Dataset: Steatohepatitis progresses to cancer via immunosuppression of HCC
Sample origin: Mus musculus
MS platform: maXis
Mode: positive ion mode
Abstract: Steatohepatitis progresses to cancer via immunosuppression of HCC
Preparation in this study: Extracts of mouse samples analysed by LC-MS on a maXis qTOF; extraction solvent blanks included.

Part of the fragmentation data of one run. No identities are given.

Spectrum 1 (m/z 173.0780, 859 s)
{"data": [[173.0795, 999], [130.0581, 129], [161.9337, 109]]}

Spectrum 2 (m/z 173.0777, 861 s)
{"data": [[173.0764, 999], [130.0550, 162]]}

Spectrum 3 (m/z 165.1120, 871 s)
{"data": [[165.1113, 999], [124.0793, 149], [148.0863, 149], [125.0787, 121], [83.0576, 110], [124.0950, 110], [145.9345, 98], [119.9729, 71]]}

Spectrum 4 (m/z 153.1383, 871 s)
{"data": [[153.1382, 999], [136.1078, 27]]}

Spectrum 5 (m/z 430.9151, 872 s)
{"data": [[226.9495, 999], [90.9774, 460], [429.3184, 165], [158.9626, 157], [428.3146, 118], [294.9276, 87], [362.9199, 87], [283.1635, 85], [429.3855, 81], [429.2368, 76], [294.9734, 68], [155.1035, 60], [250.9234, 56], [200.9317, 50]]}

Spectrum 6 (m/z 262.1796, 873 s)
{"data": [[262.1762, 999], [165.1034, 144], [138.1007, 116], [202.0916, 109], [198.0381, 98], [146.8323, 91], [143.0812, 88], [245.1570, 88], [90.9797, 84], [219.1219, 84], [162.9931, 81], [128.9490, 77], [166.0968, 77], [221.1717, 67]]}

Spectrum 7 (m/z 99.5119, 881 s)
{"data": [[97.0098, 999], [88.0057, 288], [98.0063, 288], [87.9678, 112], [87.0039, 70], [79.9965, 68], [78.9990, 63], [92.9415, 63], [74.9356, 53], [89.0034, 53]]}

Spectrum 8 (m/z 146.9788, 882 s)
{"data": [[123.9626, 999], [146.9781, 711], [129.9705, 416], [133.9573, 222], [119.9715, 208], [134.9699, 170], [130.9612, 163], [119.9547, 142], [128.9598, 142], [121.9602, 118], [120.9614, 90], [129.0606, 90], [104.0318, 83], [105.9499, 83]]}

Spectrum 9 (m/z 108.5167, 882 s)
{"data": [[98.0125, 999], [87.0043, 557], [96.0118, 240], [88.0047, 133], [97.0067, 124], [104.0345, 87], [86.9796, 82], [100.0153, 82], [82.0004, 71], [80.9407, 53], [99.0098, 53], [106.0145, 47], [97.9072, 42], [88.0249, 31]]}

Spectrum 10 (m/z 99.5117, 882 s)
{"data": [[97.0088, 999], [88.0046, 681], [87.0040, 253], [89.0017, 173], [97.9994, 169], [96.0073, 128], [84.9941, 51], [88.9876, 47], [91.8637, 46], [95.9937, 42], [77.9972, 41], [83.9885, 38], [84.9462, 27]]}

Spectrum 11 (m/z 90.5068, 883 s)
{"data": [[88.0040, 999], [87.0037, 918], [78.9994, 118], [77.9978, 109], [89.0020, 74], [82.9961, 38], [79.0193, 22]]}

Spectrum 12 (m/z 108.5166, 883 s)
{"data": [[87.0041, 999], [98.0129, 500], [77.9992, 435], [96.0095, 410], [86.0058, 258], [98.9472, 150], [105.0277, 123], [99.0151, 119], [90.9456, 117], [85.9896, 104], [95.0109, 87], [97.0092, 87], [97.9536, 77], [82.9985, 69]]}

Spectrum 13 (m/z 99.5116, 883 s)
{"data": [[97.0088, 999], [88.0042, 865], [87.0035, 421], [78.9994, 241], [98.0071, 221], [96.0081, 196], [89.0023, 121], [74.9375, 90], [78.0001, 79], [84.0023, 61], [92.9458, 61], [79.9939, 58], [95.9691, 41], [92.0029, 38]]}

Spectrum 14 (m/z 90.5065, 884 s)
{"data": [[87.0041, 999], [88.0036, 351], [77.9992, 118], [78.9983, 114], [88.0243, 49], [79.0188, 43], [89.0019, 35], [82.9958, 27]]}

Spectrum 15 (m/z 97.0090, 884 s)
{"data": [[87.0058, 999], [86.0065, 688], [97.0091, 655], [78.0004, 557], [77.0003, 540], [88.0061, 540], [94.0102, 262]]}

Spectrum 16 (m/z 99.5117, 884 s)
{"data": [[87.0039, 999], [97.0087, 921], [96.0090, 825], [88.0052, 496], [98.0060, 227], [77.9998, 129], [89.0021, 123], [78.9987, 116], [79.9974, 59], [90.9456, 56], [92.9470, 56], [74.9395, 52], [88.0263, 51], [97.0605, 37]]}

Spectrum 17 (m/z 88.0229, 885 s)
{"data": [[77.9981, 999], [86.0077, 668], [79.0016, 401], [85.0067, 197]]}

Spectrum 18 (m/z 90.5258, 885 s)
{"data": [[87.0038, 999], [88.0040, 231], [88.0230, 103], [77.9989, 73]]}

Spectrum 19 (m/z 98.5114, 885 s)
{"data": [[87.0036, 999], [96.0097, 559], [97.0083, 168], [88.0041, 165], [77.9991, 154], [96.9941, 68], [90.0061, 64], [77.0025, 62], [86.0062, 57], [90.9453, 40], [86.9571, 31], [95.0126, 31], [83.9985, 30], [80.0257, 28]]}

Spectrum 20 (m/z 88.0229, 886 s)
{"data": [[86.0036, 999], [77.9986, 339], [82.9975, 119], [77.0008, 92]]}

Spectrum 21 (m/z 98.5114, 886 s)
{"data": [[96.0089, 999], [87.0032, 948], [77.9992, 216], [97.0082, 216], [88.0038, 206], [86.0082, 75], [95.0123, 60], [90.9481, 45], [78.9972, 40], [82.9954, 27], [88.9502, 23]]}

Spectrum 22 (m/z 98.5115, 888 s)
{"data": [[87.0039, 999], [96.0089, 719], [77.9988, 171], [88.0052, 115], [95.0122, 63], [97.0085, 55], [90.9475, 35], [86.0243, 27], [86.8739, 27]]}

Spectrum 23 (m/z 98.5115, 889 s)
{"data": [[87.0042, 999], [96.0087, 626], [77.9992, 169], [88.0031, 118], [97.0088, 90], [95.0122, 80], [89.0114, 36], [86.0048, 35], [79.0032, 30], [90.9475, 23]]}

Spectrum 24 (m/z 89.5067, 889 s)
{"data": [[87.0038, 999], [77.9990, 149], [86.0063, 82], [82.9958, 29]]}

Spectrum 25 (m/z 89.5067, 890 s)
{"data": [[87.0036, 999], [86.0060, 131], [77.9988, 129], [82.9968, 23], [77.0013, 21]]}

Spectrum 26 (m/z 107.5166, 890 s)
{"data": [[86.0070, 999], [93.0193, 928], [105.0269, 438], [84.0118, 420], [98.0170, 331], [97.9492, 325], [95.0110, 278], [75.0691, 225], [80.0124, 201], [85.0067, 189], [77.9976, 171], [100.0755, 136], [88.9495, 118], [98.9378, 95]]}

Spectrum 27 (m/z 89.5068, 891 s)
{"data": [[87.0039, 999], [77.9987, 142], [86.0058, 99]]}

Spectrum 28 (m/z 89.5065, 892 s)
{"data": [[87.0037, 999], [77.9994, 142], [86.0068, 80], [82.9949, 26]]}

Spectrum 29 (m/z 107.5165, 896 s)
{"data": [[86.0075, 999], [84.0165, 382], [93.0204, 366], [97.9510, 366], [87.0065, 341], [98.0194, 341], [94.0203, 276], [88.9546, 268], [77.0014, 227], [82.0001, 227], [102.0214, 211], [95.0096, 171], [92.0027, 146]]}

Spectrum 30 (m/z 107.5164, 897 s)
{"data": [[86.0062, 999], [95.0104, 535], [87.0042, 316], [84.0142, 222], [76.9989, 168], [83.9950, 114], [105.0260, 91], [95.1212, 88], [99.0079, 88], [76.0064, 80], [75.0094, 65], [91.9616, 65], [97.0063, 65], [97.9523, 65]]}

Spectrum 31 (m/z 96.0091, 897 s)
{"data": [[87.0046, 999], [86.0071, 264], [96.0091, 246], [77.9992, 114], [77.0011, 43], [90.9468, 33], [88.9521, 23]]}

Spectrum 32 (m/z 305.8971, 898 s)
{"data": [[253.8793, 999], [281.8691, 349], [246.8586, 323], [235.8649, 230], [177.8596, 203], [180.8860, 203], [282.8806, 199], [157.9197, 177], [280.8834, 168], [283.8831, 164], [299.8776, 159], [175.0138, 155], [162.8990, 150], [206.0966, 150]]}

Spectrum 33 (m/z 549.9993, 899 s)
{"data": [[526.9933, 999], [538.4995, 519], [527.4947, 248], [538.9960, 235], [115.9578, 174], [537.4981, 94], [527.9905, 70], [538.0024, 62], [539.4995, 60], [133.9696, 58], [526.5045, 56], [540.0086, 56], [517.9958, 53], [74.9341, 48]]}

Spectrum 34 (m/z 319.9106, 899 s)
{"data": [[267.8927, 999], [295.8896, 452], [180.8856, 326], [162.8760, 271], [277.8806, 229], [272.8494, 210], [249.8799, 176], [195.8763, 160], [231.8721, 155], [200.8759, 147], [204.8868, 145], [278.8713, 137], [213.8820, 134], [278.8901, 116]]}

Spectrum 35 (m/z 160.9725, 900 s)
{"data": [[97.9682, 999], [113.9640, 539], [131.9731, 493], [141.9566, 457], [128.9492, 400], [118.9416, 351], [115.9802, 338], [135.9442, 323], [100.9447, 312], [132.9663, 279], [90.9467, 263], [136.9529, 237], [143.9723, 209], [146.9563, 206]]}

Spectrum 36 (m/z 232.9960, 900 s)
{"data": [[192.9783, 999], [173.9819, 330], [84.9590, 300], [148.9850, 265], [174.8978, 261], [113.9658, 256], [132.9581, 252], [178.9893, 209], [191.9738, 195], [168.9418, 187], [160.0041, 169], [193.9750, 169], [219.8654, 169], [190.9828, 161]]}

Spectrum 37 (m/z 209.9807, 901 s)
{"data": [[84.9597, 999], [125.9859, 553], [143.9955, 288], [147.9577, 272], [187.9945, 217], [90.9473, 201], [189.8635, 197], [208.1082, 182], [201.0125, 178], [155.9703, 170], [199.9364, 158], [198.9605, 154], [175.9830, 146], [184.9553, 146]]}

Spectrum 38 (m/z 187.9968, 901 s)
{"data": [[164.9837, 999], [163.9393, 831], [113.9612, 765], [119.9746, 729], [116.9851, 632], [131.9728, 477], [90.9468, 433], [159.9675, 407], [145.9294, 336], [163.9598, 331], [180.9991, 327], [98.9754, 305], [149.9924, 292], [117.9777, 270]]}
